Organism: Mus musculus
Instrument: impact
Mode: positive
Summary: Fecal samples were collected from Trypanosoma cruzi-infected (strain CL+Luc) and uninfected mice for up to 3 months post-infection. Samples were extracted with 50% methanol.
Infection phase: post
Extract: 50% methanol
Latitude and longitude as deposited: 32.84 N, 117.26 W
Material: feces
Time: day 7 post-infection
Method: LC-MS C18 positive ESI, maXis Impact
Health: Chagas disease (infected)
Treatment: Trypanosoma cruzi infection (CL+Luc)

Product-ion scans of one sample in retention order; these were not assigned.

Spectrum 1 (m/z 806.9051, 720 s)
115.081 362
117.098 999
157.127 494
165.107 396
175.138 798
233.177 493
405.250 366
409.269 392
417.267 389
424.274 400
438.292 336
446.286 666
447.295 846
463.290 360
467.313 374
475.314 702
475.814 393
496.330 538
504.331 590
505.336 389
511.341 353
533.351 538
562.375 496
562.873 405
563.381 414
620.415 485
621.417 444
637.417 486
679.464 366
753.500 345
759.528 894
759.855 720
760.200 717
795.548 514
803.552 430
804.220 356

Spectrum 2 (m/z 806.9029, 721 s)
99.086 648
117.097 979
157.128 628
175.139 999
388.247 390
405.251 659
417.271 558
417.773 445
438.289 411
446.290 452
447.294 455
467.311 559
475.310 652
496.327 528
504.331 551
505.339 447
525.353 550
525.860 370
533.352 591
562.374 576
563.379 391
583.395 393
591.390 431
591.887 427
620.415 464
621.414 437
679.459 712
737.502 460
744.852 497
745.183 413
759.527 638
759.857 791
760.189 400
795.547 507
803.549 466
803.877 381

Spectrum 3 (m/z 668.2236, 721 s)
117.098 345
158.971 332
175.139 367
226.955 893
389.248 508
409.273 636
431.281 334
438.289 426
447.289 382
460.303 309
467.308 407
468.309 362
482.314 415
489.329 357
496.335 413
505.327 305
511.333 280
512.329 292
525.353 562
533.346 309
548.358 293
554.380 527
569.375 426
576.391 276
583.400 355
584.387 287
621.416 504
648.445 319
665.952 657
666.207 999
666.455 578
666.713 387

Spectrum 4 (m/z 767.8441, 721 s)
226.956 66
744.849 999
745.183 947
745.517 699
745.853 387
746.190 132
746.523 63
763.844 31
764.184 139
764.526 156
764.857 96
765.200 60
765.520 55

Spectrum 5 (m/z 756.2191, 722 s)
115.082 410
117.097 496
175.138 839
186.130 398
233.178 462
373.242 448
375.237 450
380.248 392
389.255 446
402.261 715
409.271 802
431.283 859
433.280 631
438.289 737
447.294 556
460.305 999
460.806 366
467.310 685
489.325 801
489.830 435
491.321 419
496.334 593
496.836 448
505.336 476
518.348 675
518.848 510
525.346 543
547.369 561
554.376 542
563.379 494
576.381 388
621.419 505
665.443 397
679.464 547
723.487 545
737.505 510

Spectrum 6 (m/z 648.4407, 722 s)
117.097 50
395.256 33
402.258 34
409.267 53
424.283 44
432.268 41
433.281 45
438.285 39
447.299 63
468.308 33
482.318 66
489.331 43
504.336 39
505.333 34
511.329 35
533.358 41
540.355 54
540.857 45
576.387 34
605.415 36
633.930 76
634.182 59
637.409 34
644.932 148
645.186 332
645.435 445
645.691 189
645.938 101
646.426 104
646.938 46
648.439 999

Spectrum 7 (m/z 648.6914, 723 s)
89.067 61
117.097 46
388.249 40
402.267 59
405.248 46
431.288 55
438.296 40
446.285 59
447.296 50
453.301 43
482.319 65
489.323 76
496.331 57
504.329 68
511.347 43
511.837 43
525.354 49
533.353 51
540.360 59
547.361 70
562.380 58
569.381 46
583.395 40
634.187 44
634.426 53
645.188 279
645.436 287
645.685 198
645.939 89
646.428 103
646.924 68
648.692 999

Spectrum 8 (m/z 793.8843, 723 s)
99.088 34
117.097 42
157.129 29
175.139 37
186.129 28
366.231 33
380.250 40
395.254 41
409.266 45
419.265 34
424.278 40
438.293 57
447.295 41
453.302 36
453.796 30
467.309 64
467.814 31
482.320 59
482.819 28
496.334 51
505.340 32
511.337 37
525.353 40
540.362 38
540.861 31
563.377 36
569.380 33
569.884 32
598.403 32
679.464 36
737.506 41
744.850 165
745.183 156
745.516 92
774.541 28
793.882 999

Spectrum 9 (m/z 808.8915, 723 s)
87.051 33
99.088 34
117.097 63
157.128 56
175.139 39
389.254 51
409.269 44
417.267 39
438.296 57
446.291 47
447.293 33
453.299 33
467.311 62
475.304 42
496.333 52
504.328 63
505.340 43
525.358 51
533.351 53
533.854 41
554.374 38
562.375 41
562.874 35
563.377 47
591.899 36
621.415 38
679.459 46
695.463 38
737.513 35
744.845 41
753.500 33
759.524 65
759.860 82
760.198 54
795.545 50
808.891 999

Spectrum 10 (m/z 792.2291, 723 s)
117.097 282
157.127 325
175.137 348
233.180 252
380.250 234
389.256 207
409.271 277
409.773 186
424.272 417
438.293 321
447.299 314
453.299 368
460.299 188
467.315 278
467.813 218
477.303 198
482.317 306
489.326 187
496.336 334
505.341 216
511.335 276
525.356 258
540.358 224
563.381 235
569.386 224
593.386 209
679.462 262
737.501 238
744.847 999
745.184 836
745.516 533
745.853 216
767.517 272
788.876 308
789.212 422
789.542 256

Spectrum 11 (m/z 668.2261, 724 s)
117.096 515
158.969 600
226.957 979
233.181 462
349.186 403
380.251 730
389.247 474
407.229 378
409.269 563
409.779 411
431.282 591
438.289 706
447.285 533
460.316 439
467.310 573
467.815 451
489.323 566
490.320 395
496.332 737
496.830 592
505.332 455
525.350 654
534.342 523
554.375 751
563.368 436
583.396 801
592.391 419
621.410 582
639.397 389
648.696 384
665.957 780
666.207 999
666.459 772
666.709 374

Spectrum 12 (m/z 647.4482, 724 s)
81.039 112
99.088 134
117.097 155
175.141 139
410.266 102
417.271 127
424.277 172
438.292 131
446.291 173
447.297 110
467.317 147
477.300 137
489.316 134
496.333 104
497.319 103
511.344 166
518.343 210
526.340 118
540.358 102
547.372 122
554.382 109
577.386 139
620.423 108
621.428 115
644.932 631
645.183 999
645.433 591
645.685 393
645.931 173
647.440 374

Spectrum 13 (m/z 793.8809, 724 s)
117.097 67
157.129 28
175.139 36
366.236 33
380.252 30
389.251 27
395.257 28
409.270 51
419.261 35
424.276 58
438.290 42
447.295 40
453.298 57
467.313 50
482.315 55
496.333 44
496.835 30
505.333 30
511.338 52
525.353 40
540.363 37
540.862 33
569.379 36
569.883 34
583.395 28
598.400 35
621.420 37
679.460 40
709.470 29
737.502 42
744.845 120
745.182 160
745.517 88
745.852 32
767.518 27
793.882 999

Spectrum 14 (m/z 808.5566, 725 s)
99.087 41
117.097 35
157.127 36
175.137 49
186.130 35
233.179 25
380.248 28
388.248 34
389.251 28
409.269 29
417.265 40
424.273 27
438.293 50
446.289 37
447.297 43
467.310 32
475.307 43
496.339 33
504.331 42
505.332 27
525.351 34
533.357 38
554.370 25
562.370 43
563.380 28
583.394 25
591.392 37
621.421 34
679.461 36
695.456 25
737.505 30
745.187 27
759.525 28
759.853 28
795.542 48
808.556 999

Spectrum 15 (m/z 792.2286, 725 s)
99.087 349
117.098 852
157.129 344
175.137 653
380.248 395
395.253 522
409.270 543
419.263 360
424.273 395
438.287 422
447.295 568
453.294 723
453.796 414
467.312 564
477.304 319
482.316 650
496.331 460
505.334 401
511.339 531
525.355 370
525.858 375
540.355 478
554.378 383
563.380 393
569.379 525
621.416 375
651.425 349
679.463 495
709.475 338
737.508 322
744.851 829
745.182 999
745.517 659
745.852 347
767.510 508
789.543 367

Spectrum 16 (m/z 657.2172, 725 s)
117.097 972
133.091 431
380.252 522
389.256 498
396.244 432
409.268 604
424.273 667
431.280 696
438.290 747
446.290 463
447.296 672
453.294 653
454.291 632
460.302 703
467.309 789
467.813 493
489.323 553
496.332 999
496.836 448
512.326 477
518.343 584
525.357 424
526.347 470
533.345 555
540.355 438
541.852 484
548.352 477
554.375 496
570.370 579
612.413 448
654.426 520

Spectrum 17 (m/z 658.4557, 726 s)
117.097 788
226.955 611
380.250 466
388.246 525
389.252 505
409.268 999
424.274 603
431.282 915
446.286 704
447.300 843
467.309 691
483.306 685
489.322 570
496.328 673
505.336 607
518.346 517
519.339 521
525.355 874
525.852 685
541.352 466
548.359 474
549.357 501
554.376 464
554.878 484
563.374 552
570.373 519
584.387 650
598.394 476
599.397 609
653.408 599
655.931 505
656.192 784
656.442 636

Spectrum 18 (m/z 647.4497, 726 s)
99.086 298
117.099 245
361.225 237
389.258 264
395.246 236
409.266 349
417.260 269
431.280 327
432.274 261
460.301 274
467.308 279
505.337 228
518.346 282
525.349 270
533.347 279
554.370 372
555.373 227
562.365 261
569.378 322
576.392 286
579.368 262
637.413 267
644.422 336
644.935 910
645.183 825
645.437 999
645.688 398
645.938 279

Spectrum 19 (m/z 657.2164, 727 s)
117.097 405
157.128 382
175.138 536
342.222 419
395.252 559
402.259 398
403.254 363
409.271 577
424.275 422
431.278 593
438.288 394
446.287 515
447.295 370
460.303 446
467.312 999
467.812 494
468.310 409
475.305 382
482.315 381
496.330 738
496.835 428
505.334 443
511.339 428
512.332 413
518.346 395
525.350 690
525.847 477
547.357 436
554.370 689
576.380 406
577.375 428
583.392 363
584.381 380
599.391 423
621.416 401
628.415 377

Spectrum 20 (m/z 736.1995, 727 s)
87.051 288
99.088 299
108.093 306
115.082 300
117.098 999
157.126 347
175.138 871
186.129 583
226.956 247
233.179 446
313.202 323
351.229 358
371.242 232
380.250 421
389.253 685
409.270 795
409.768 289
438.291 763
438.792 372
447.295 885
467.310 788
467.815 283
496.328 754
496.831 294
505.335 904
525.353 542
525.854 261
554.374 453
563.376 548
583.398 312
612.413 293
621.420 750
679.461 650
717.975 262
718.232 373
718.480 283

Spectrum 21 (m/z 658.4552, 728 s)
117.097 706
157.128 467
175.140 669
313.203 538
375.234 444
389.257 638
403.248 513
409.270 999
424.278 475
425.261 482
431.280 699
433.284 555
438.291 650
446.287 682
447.290 782
453.293 650
460.302 528
467.316 784
468.305 633
489.320 496
496.330 824
504.326 503
505.334 458
511.840 524
518.341 549
525.357 872
541.343 579
554.373 799
570.374 494
583.395 543
607.399 473
612.418 532
621.416 480
628.907 460
656.189 519
656.435 446

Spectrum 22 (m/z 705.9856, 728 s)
117.097 443
133.091 184
157.130 201
175.137 176
177.117 225
226.957 360
233.179 198
381.243 232
424.276 162
447.286 174
467.309 263
468.296 177
496.331 275
497.323 167
504.323 200
505.324 168
519.332 260
540.864 155
555.364 150
563.379 256
577.385 200
621.413 173
635.416 208
670.943 200
692.708 263
693.460 224
702.473 217
702.971 160
703.228 152
703.472 595
703.719 884
703.970 999
704.222 303
704.472 456

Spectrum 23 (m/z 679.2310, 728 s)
117.097 290
157.129 217
175.137 186
233.181 220
313.203 192
380.247 295
389.253 238
393.213 249
409.267 450
438.289 333
438.790 198
447.294 367
467.310 517
467.812 200
469.294 203
496.335 651
505.332 252
525.353 295
554.373 350
563.373 209
583.397 280
612.417 262
614.399 198
621.420 232
659.441 419
659.695 691
659.944 653
660.206 242
660.446 198
670.456 182
677.406 999
677.690 201

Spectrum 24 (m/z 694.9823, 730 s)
87.051 164
117.098 221
175.138 125
313.200 121
389.252 140
409.271 111
417.266 98
432.275 159
439.294 122
447.298 112
468.306 103
475.312 103
496.329 101
504.333 121
518.340 105
525.360 96
554.371 103
555.367 108
583.399 99
583.898 125
609.392 103
613.413 112
621.421 127
642.927 102
681.448 157
681.964 101
691.474 149
691.728 149
692.466 952
692.719 999
692.969 698
693.219 578
693.465 321
694.980 214

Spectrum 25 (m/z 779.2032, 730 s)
99.087 42
117.097 52
157.129 37
175.139 77
233.180 43
380.248 50
402.261 50
409.273 46
431.282 54
431.780 37
433.280 44
438.291 79
438.796 39
447.298 59
460.302 68
467.311 52
489.324 56
491.319 36
496.330 54
505.336 42
518.343 65
525.349 37
525.858 35
547.367 53
549.362 37
554.375 61
563.375 36
621.419 34
665.444 38
679.465 44
723.486 38
737.505 43
759.523 53
759.857 63
776.772 45
779.205 999

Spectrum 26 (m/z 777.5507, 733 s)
99.086 253
115.082 333
117.098 676
137.113 305
157.126 331
175.139 281
186.128 299
233.179 430
373.243 309
402.264 422
409.275 507
431.283 391
433.287 256
438.296 442
447.299 438
460.305 307
460.806 437
467.315 297
489.326 640
489.823 296
496.335 544
505.341 315
518.346 423
525.356 300
554.378 380
621.419 438
634.430 283
665.448 439
737.505 422
759.529 474
759.859 517
760.191 304
774.187 505
774.531 999
774.871 809
775.194 446

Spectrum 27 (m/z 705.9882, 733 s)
117.099 288
133.093 270
158.971 246
226.955 999
362.934 246
411.936 170
447.264 199
460.298 190
468.315 188
562.368 239
577.380 185
613.408 190
670.440 304
670.713 309
679.468 264
681.446 208
692.467 185
692.712 252
703.469 362
703.725 719
703.987 367
704.222 290
704.476 270

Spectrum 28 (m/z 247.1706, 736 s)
83.067 35
107.066 63
124.093 999
125.094 63
148.092 251
165.120 103
